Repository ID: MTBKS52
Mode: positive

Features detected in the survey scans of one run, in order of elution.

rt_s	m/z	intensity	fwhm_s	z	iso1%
168	243.135	3.6e1	4	-	-
168	516.228	3.5e1	5	-	-
168	242.150	3.2e1	2	-	-
168	330.995	2.5e1	5	-	-
169	186.956	2.4e1	12	-	-
169	113.965	5.2e1	57	-	-
171	231.970	2.2e1	4	-	-
172	132.102	3.4e1	3	-	-
172	383.100	2.5e1	3	-	-
172	333.104	2.1e1	3	-	-
173	159.028	4.2e1	5	-	-
173	816.409	2.1e1	4	-	-
173	189.122	3.8e1	3	-	-
175	231.171	5.5e1	3	-	-
175	130.969	5.4e1	22	-	-
175	235.144	7.4e1	4	-	-
175	360.213	4.3e1	4	-	-
176	350.064	3.8e1	3	-	-
176	229.153	3.4e1	4	-	-
177	243.133	6.9e1	3	-	-
177	342.210	5.1e1	3	-	-
177	335.110	4.2e1	5	-	-
177	247.130	3.2e1	4	-	-
177	135.102	2.5e1	3	-	-
178	158.963	8.3e1	14	-	-
179	332.218	4.2e1	2	-	-
182	261.127	3.7e1	4	-	-
183	128.951	4.2e1	9	-	-
184	141.964	3.0e1	4	-	-
185	130.966	4.4e1	5	-	-
185	916.233	2.8e1	3	-	-
186	253.122	5.7e1	4	-	-
187	113.964	4.8e1	14	-	-
187	259.044	3.0e1	4	-	-
188	757.180	7.0e1	5	-	-
188	265.155	6.1e1	3	-	-
189	701.145	2.4e1	4	-	-
191	158.961	7.3e1	8	-	-
192	261.144	2.3e1	3	-	-
192	531.280	2.2e1	3	-	-
